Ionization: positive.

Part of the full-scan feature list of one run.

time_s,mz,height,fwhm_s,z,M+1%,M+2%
962,703.552,5.4e1,5,-,-,-
962,620.607,1.3e2,15,-,-,-
962,437.377,9.3e1,26,-,-,-
962,497.479,7.5e1,10,-,-,-
962,462.399,7.0e1,4,-,-,-
962,353.289,6.1e1,35,-,-,-
962,790.600,5.9e1,13,-,-,-
962,394.340,5.9e1,4,-,-,-
962,458.353,4.2e1,6,-,-,-
962,245.886,3.4e1,8,-,-,-
963,588.541,1.2e2,20,-,-,-
963,606.595,1.2e2,3,-,-,-
963,487.378,1.2e2,26,-,-,-
963,507.461,1.0e2,14,-,-,-
963,512.518,1.0e2,8,-,-,-
963,499.399,9.8e1,11,-,-,-
963,379.307,9.5e1,3,-,-,-
963,610.625,8.1e1,5,1,53,-
963,605.582,8.1e1,6,-,-,-
963,475.403,7.9e1,4,-,-,-
963,607.593,7.7e1,4,-,-,-
963,676.658,7.7e1,7,-,-,-
963,659.519,7.2e1,9,-,-,-
963,540.443,6.8e1,11,-,-,-
963,617.573,6.5e1,3,-,-,-
963,149.025,6.3e1,22,-,-,-
963,678.680,5.3e1,9,-,-,-
963,354.284,5.1e1,5,-,-,-
963,609.614,5.1e1,3,-,-,-
963,528.549,4.4e1,3,-,-,-
963,514.522,4.2e1,5,-,-,-
963,521.473,9.9e1,6,-,-,-
963,630.596,9.2e1,11,-,-,-
963,501.403,8.0e1,10,-,-,-
963,434.366,5.5e1,11,-,-,-
963,672.634,5.4e1,5,-,-,-
964,465.400,1.2e2,8,-,-,-
964,424.365,1.1e2,7,-,-,-
964,587.502,1.0e2,9,-,-,-
964,681.443,9.9e1,5,-,-,-
964,415.306,7.1e1,13,-,-,-
964,690.680,6.4e1,4,-,-,-
964,397.341,6.0e1,10,-,-,-
964,409.353,5.8e1,9,-,-,-
964,412.380,4.7e1,10,-,-,-
964,341.284,3.4e1,4,-,-,-
965,602.560,1.3e2,14,-,-,-
965,459.355,9.1e1,6,-,-,-
965,650.652,7.8e1,6,-,-,-
965,703.564,7.4e1,5,-,-,-
965,701.588,5.8e1,4,-,-,-
965,795.563,5.0e1,13,-,-,-
965,726.638,4.6e1,5,-,-,-
965,747.563,3.8e1,6,-,-,-
965,452.400,1.1e2,16,-,-,-
965,366.318,1.0e2,26,-,-,-
965,616.572,9.6e1,11,-,-,-
965,503.426,8.8e1,14,-,-,-
965,476.406,8.4e1,4,-,-,-
965,312.319,6.5e1,6,-,-,-
965,448.381,6.2e1,9,-,-,-
965,313.242,5.8e1,4,-,-,-
965,555.574,4.9e1,5,-,-,-
965,569.594,4.0e1,4,-,-,-
966,423.357,1.1e2,9,-,-,-
966,553.543,1.1e2,4,-,-,-
966,467.424,8.5e1,8,-,-,-
966,660.633,8.2e1,5,1,69,-
966,411.361,8.0e1,26,-,-,-
966,569.475,7.9e1,3,-,-,-
966,619.600,7.2e1,4,-,-,-
966,554.444,7.1e1,3,-,-,-
966,516.432,6.0e1,3,-,-,-
966,542.563,5.2e1,6,-,-,-
966,682.454,5.1e1,5,-,-,-
966,751.526,4.5e1,6,-,-,-
966,637.551,4.3e1,4,-,-,-
966,686.189,3.9e1,5,-,-,-
966,702.544,1.1e2,44,-,-,-
966,441.355,1.1e2,4,-,-,-
966,591.555,1.1e2,12,-,-,-
966,437.370,1.0e2,3,-,-,-
966,544.473,9.2e1,12,-,-,-
966,662.649,8.8e1,26,-,-,-
966,426.394,8.6e1,9,-,-,-
966,391.295,8.3e1,9,-,-,-
966,451.397,7.6e1,4,-,-,-
966,422.371,6.5e1,8,-,-,-
966,621.616,5.9e1,5,-,-,-
966,291.252,5.9e1,12,-,-,-
966,688.669,5.2e1,5,-,-,-
966,583.598,4.7e1,6,-,-,-
966,678.250,3.8e1,4,-,-,-
967,507.466,9.8e1,6,-,-,-
967,449.375,9.2e1,14,-,-,-
967,477.408,8.8e1,9,-,-,-
967,628.572,8.7e1,3,-,-,-
967,493.447,8.3e1,11,-,-,-
967,589.549,8.1e1,4,-,-,-
967,599.520,7.7e1,7,-,-,-
967,553.408,7.2e1,3,-,-,-
967,642.580,7.1e1,8,-,-,-
967,446.343,6.8e1,7,-,-,-
967,626.545,6.7e1,4,-,-,-
967,676.669,6.6e1,13,-,-,-
967,429.314,6.0e1,7,-,-,-
967,470.459,6.0e1,3,-,-,-
967,702.687,4.3e1,12,-,-,-
967,561.509,9.6e1,14,-,-,-
967,557.455,9.3e1,11,-,-,-
967,584.487,8.9e1,3,-,-,-
967,707.508,5.4e1,7,-,-,-
967,322.298,4.8e1,17,-,-,-
967,428.409,4.7e1,4,-,-,-
967,711.617,3.8e1,6,-,-,-
967,791.590,3.6e1,5,-,-,-
968,551.522,1.3e2,7,-,-,-
968,579.554,1.2e2,12,-,-,-
968,479.431,8.4e1,8,-,-,-
968,427.387,7.5e1,6,-,-,-
968,450.402,7.0e1,4,-,-,-
968,143.959,6.6e1,7,-,-,-
968,650.662,6.5e1,2,-,-,-
968,655.564,5.9e1,5,-,-,-
968,382.337,4.3e1,3,-,-,-
968,622.615,1.1e2,7,-,-,-
968,441.371,9.9e1,2,-,-,-
968,421.348,8.0e1,21,-,-,-
968,363.286,7.6e1,5,-,-,-
968,575.427,5.5e1,4,-,-,-
968,610.182,4.3e1,10,-,-,-
968,322.294,3.4e1,7,-,-,-
969,529.426,1.3e2,7,-,-,-
969,546.495,1.2e2,14,-,-,-
969,525.508,1.0e2,6,-,-,-
969,553.553,8.4e1,9,-,-,-
969,746.568,7.4e1,11,-,-,-
969,616.458,7.2e1,7,-,-,-
969,284.914,4.7e1,8,-,-,-
969,760.589,4.0e1,7,-,-,-
969,494.462,1.2e2,10,-,-,-
969,423.350,1.1e2,3,-,-,-
969,477.414,9.9e1,12,-,-,-
969,473.371,8.8e1,5,-,-,-
969,435.369,8.4e1,9,-,-,-
969,492.454,8.2e1,3,-,-,-
969,659.528,7.6e1,4,-,-,-
969,408.365,7.2e1,5,-,-,-
969,439.384,6.9e1,5,-,-,-
969,457.347,6.0e1,5,-,-,-
969,182.964,5.6e1,6,-,-,-
969,420.350,3.8e1,4,-,-,-
969,528.551,3.8e1,3,-,-,-
969,375.269,3.7e1,4,-,-,-
970,658.515,1.2e2,5,-,-,-
970,549.519,1.0e2,4,-,-,-
970,517.445,8.5e1,6,-,-,-
970,539.526,8.3e1,12,-,-,-
970,530.453,8.0e1,8,-,-,-
970,502.422,6.2e1,5,-,-,-
970,663.654,4.6e1,7,-,-,-
970,393.323,4.6e1,7,-,-,-
970,565.544,1.2e2,12,-,-,-
970,563.516,1.2e2,4,-,-,-
970,616.580,9.5e1,3,-,-,-
970,545.473,9.3e1,12,-,-,-
970,581.573,9.2e1,8,-,-,-
970,377.299,8.0e1,12,-,-,-
970,643.562,7.6e1,9,-,-,-
970,516.443,6.7e1,5,-,-,-
970,716.683,4.3e1,5,-,-,-
970,456.442,4.3e1,4,-,-,-
970,327.255,3.3e1,5,-,-,-
971,542.439,1.3e2,18,-,-,-
971,700.591,1.0e2,5,-,-,-
971,559.480,9.4e1,5,-,-,-
971,598.525,9.3e1,6,-,-,-
971,437.383,9.1e1,6,-,-,-
971,513.424,8.4e1,4,-,-,-
971,644.608,7.6e1,21,-,-,-
971,617.483,7.2e1,3,-,-,-
971,660.643,6.7e1,3,-,-,-
971,462.396,6.6e1,5,-,-,-
971,555.564,5.4e1,4,-,-,-
971,392.306,4.2e1,5,-,-,-
971,417.317,3.4e1,4,-,-,-
971,670.584,9.5e1,10,-,-,-
971,557.462,9.1e1,7,-,-,-
971,450.394,8.9e1,5,-,-,-
971,585.496,8.9e1,7,-,-,-
971,662.658,8.1e1,6,-,-,-
971,461.383,8.0e1,9,-,-,-
971,544.479,7.8e1,9,-,-,-
971,714.582,5.5e1,6,-,-,-
971,409.346,5.3e1,4,-,-,-
971,658.632,5.0e1,5,-,-,-
971,406.349,3.4e1,6,-,-,-
972,593.575,9.9e1,8,-,-,-
972,616.470,8.2e1,8,-,-,-
972,512.512,7.8e1,5,-,-,-
972,143.962,6.6e1,19,-,-,-
972,569.590,5.1e1,4,-,-,-
972,637.639,5.0e1,7,-,-,-
972,747.581,4.9e1,11,-,-,-
972,351.273,3.7e1,5,-,-,-
972,523.486,1.2e2,7,-,-,-
972,184.987,1.0e2,19,-,-,-
972,481.441,8.0e1,14,-,-,-
972,597.500,7.2e1,4,-,-,-
972,397.333,5.9e1,5,-,-,-
972,313.239,5.8e1,6,-,-,-
972,215.127,3.6e1,14,-,-,-
973,602.563,1.2e2,12,-,-,-
973,451.392,8.8e1,20,-,-,-
973,640.572,8.0e1,5,-,-,-
973,699.583,7.9e1,6,-,-,-
973,476.416,6.6e1,8,-,-,-
973,575.426,6.1e1,4,-,-,-
973,663.478,5.9e1,9,-,-,-
973,625.642,4.5e1,4,-,-,-
973,381.320,4.3e1,4,-,-,-
973,684.213,3.9e1,7,-,-,-
973,692.701,3.8e1,5,-,-,-
973,251.189,3.6e1,5,-,-,-
973,549.507,1.1e2,5,-,-,-
973,582.592,1.1e2,36,-,-,-
973,636.633,1.0e2,14,-,-,-
973,491.424,1.0e2,15,-,-,-
973,553.545,9.7e1,6,-,-,-
973,466.425,8.9e1,9,-,-,-
973,479.427,8.5e1,6,-,-,-
973,617.577,6.4e1,6,-,-,-
973,703.558,6.3e1,7,-,-,-
973,102.084,6.3e1,6,-,-,-
973,609.607,6.2e1,7,-,-,-
973,365.290,6.1e1,4,-,-,-
973,649.647,5.8e1,5,-,-,-
974,568.579,1.2e2,16,-,-,-
974,493.439,1.1e2,6,-,-,-
974,366.318,1.1e2,47,-,-,-
974,521.474,1.1e2,17,-,-,-
974,473.367,1.1e2,5,-,-,-
974,319.298,1.0e2,7,-,-,-
974,503.428,9.6e1,14,-,-,-
974,475.395,9.1e1,13,-,-,-
974,610.620,8.7e1,5,-,-,-
974,439.386,7.9e1,3,-,-,-
974,498.501,7.1e1,10,-,-,-
974,422.363,6.7e1,3,-,-,-
974,655.575,6.1e1,8,-,-,-
974,338.341,6.0e1,8,-,-,-
974,409.355,5.6e1,9,-,-,-
974,697.599,5.5e1,5,-,-,-
974,667.581,5.1e1,5,-,-,-
974,434.374,4.9e1,7,-,-,-
974,597.613,4.9e1,3,-,-,-
974,402.303,4.7e1,3,-,-,-
974,284.909,3.8e1,4,-,-,-
974,574.411,3.6e1,5,-,-,-
974,556.456,1.3e2,12,-,-,-
974,540.542,1.1e2,4,-,-,-
974,632.600,1.1e2,15,-,-,-
974,480.443,1.1e2,15,-,-,-
974,624.624,1.0e2,6,-,-,-
974,447.364,1.0e2,17,-,-,-
974,684.597,8.5e1,4,-,-,-
974,273.169,7.7e1,14,-,-,-
974,586.527,7.6e1,3,-,-,-
974,313.234,6.6e1,6,-,-,-
974,683.563,5.4e1,4,-,-,-
974,663.631,4.9e1,6,-,-,-
974,637.652,4.5e1,4,-,-,-
974,623.629,4.4e1,4,-,-,-
975,489.411,8.5e1,5,-,-,-
975,411.356,8.0e1,19,-,-,-
975,641.549,6.8e1,4,-,-,-
975,701.585,5.5e1,6,-,-,-
975,419.337,5.3e1,3,-,-,-
975,398.361,3.8e1,6,-,-,-
975,229.142,3.7e1,3,-,-,-
975,384.352,3.5e1,9,-,-,-
975,729.586,3.5e1,9,-,-,-
975,620.598,1.2e2,4,-,-,-
975,480.435,1.1e2,24,-,-,-
975,558.488,9.4e1,2,-,-,-
975,505.445,9.3e1,7,-,-,-
975,584.504,9.3e1,5,-,-,-
975,443.336,9.0e1,7,-,-,-
975,449.383,8.3e1,9,-,-,-
975,490.424,7.9e1,5,-,-,-
975,397.340,6.3e1,11,-,-,-
975,355.292,5.9e1,2,-,-,-
975,686.641,5.5e1,4,-,-,-
975,674.657,5.5e1,4,-,-,-
975,365.287,4.9e1,16,-,-,-
975,223.989,4.3e1,17,-,-,-
975,539.431,4.1e1,4,-,-,-
975,788.603,3.9e1,7,-,-,-
975,472.384,3.7e1,8,-,-,-
975,369.310,3.6e1,5,-,-,-
976,559.488,8.8e1,4,-,-,-
976,515.422,8.3e1,20,-,-,-
976,619.576,7.6e1,6,-,-,-
976,217.105,6.5e1,22,-,-,-
976,354.296,6.3e1,7,-,-,-
976,497.480,5.9e1,6,-,-,-
976,182.961,5.9e1,8,-,-,-
976,728.621,5.8e1,4,-,-,-
976,553.439,5.7e1,5,-,-,-
976,434.368,5.6e1,9,-,-,-
976,471.361,4.8e1,4,-,-,-
976,352.304,4.7e1,7,-,-,-
976,527.547,4.1e1,6,-,-,-
976,588.411,3.3e1,5,-,-,-
976,146.983,7.8e1,99,-,-,-
976,533.369,6.5e1,6,-,-,-
976,554.441,6.1e1,12,-,-,-
976,103.957,5.8e1,16,-,-,-
976,392.311,5.0e1,3,-,-,-
977,535.490,1.2e2,19,-,-,-
977,601.509,1.1e2,9,-,-,-
977,615.495,1.1e2,6,-,-,-
977,506.463,1.0e2,11,-,-,-
977,543.441,9.8e1,3,-,-,-
977,547.491,9.1e1,11,-,-,-
977,451.387,8.6e1,4,-,-,-
977,499.395,8.6e1,3,-,-,-
977,540.433,6.9e1,11,-,-,-
977,446.336,5.7e1,4,-,-,-
977,542.560,3.8e1,4,-,-,-
977,359.243,3.8e1,6,-,-,-
977,512.415,1.2e2,36,-,-,-
977,523.485,1.1e2,7,-,-,-
977,425.372,9.1e1,21,-,-,-
977,394.344,7.6e1,12,-,-,-
977,367.311,7.0e1,6,-,-,-
977,476.411,6.7e1,6,-,-,-
977,699.602,6.2e1,2,-,-,-
977,407.337,5.4e1,6,-,-,-
977,500.405,5.1e1,5,-,-,-
977,389.282,4.9e1,19,-,-,-
977,653.550,4.9e1,3,-,-,-
977,371.100,4.8e1,3,-,-,-
977,751.521,4.1e1,3,-,-,-
978,551.508,1.3e2,3,-,-,-
978,423.356,1.2e2,16,-,-,-
978,505.442,1.1e2,36,-,-,-
978,658.631,5.4e1,4,-,-,-
978,527.530,5.2e1,5,-,-,-
978,642.215,1.0e2,2,1,58,52
978,535.498,9.0e1,4,-,-,-
978,488.404,7.2e1,3,-,-,-
978,682.608,6.1e1,5,-,-,-
978,385.302,4.6e1,5,-,-,-
979,513.414,1.0e2,16,-,-,-
979,495.460,7.4e1,4,-,-,-
979,660.634,7.0e1,3,-,-,-
979,448.374,6.9e1,4,-,-,-
979,668.600,6.2e1,5,-,-,-
979,474.392,5.6e1,4,-,-,-
979,367.317,5.5e1,5,-,-,-
979,516.446,5.5e1,5,-,-,-
979,628.547,1.2e2,9,-,-,-
979,574.526,1.1e2,16,1,58,-
979,546.492,1.1e2,11,-,-,-
979,636.628,1.0e2,4,-,-,-
979,540.550,1.0e2,7,-,-,-
979,585.499,8.5e1,5,-,-,-
979,687.551,5.4e1,4,-,-,-
979,647.630,5.3e1,3,-,-,-
979,412.377,5.2e1,6,-,-,-
979,745.603,4.2e1,5,-,-,-
979,970.677,3.6e1,5,-,-,-
980,602.554,1.2e2,8,-,-,-
980,565.544,1.1e2,5,-,-,-
980,599.507,8.8e1,2,-,-,-
980,408.358,7.7e1,21,-,-,-
980,635.605,7.2e1,5,-,-,-
980,525.518,6.5e1,4,-,-,-
980,726.624,5.4e1,6,-,-,-
980,542.434,1.2e2,4,-,-,-
980,659.527,8.7e1,13,-,-,-
980,595.590,8.2e1,14,-,-,-
980,676.660,6.5e1,3,-,-,-
980,555.458,6.3e1,6,-,-,-
980,486.387,4.9e1,7,-,-,-
980,610.181,4.7e1,3,-,-,-
980,412.385,4.6e1,13,-,-,-
980,674.488,4.1e1,6,-,-,-
980,341.282,3.4e1,6,-,-,-
981,556.451,1.3e2,18,-,-,-
981,520.482,1.2e2,4,-,-,-
981,441.369,1.1e2,5,-,-,-
981,505.448,8.6e1,5,-,-,-
981,714.599,6.7e1,5,-,-,-
981,426.400,6.1e1,3,-,-,-
981,407.346,5.0e1,3,-,-,-
981,456.446,4.6e1,3,-,-,-
981,554.554,1.2e2,5,-,-,-
981,642.557,1.1e2,11,-,-,-
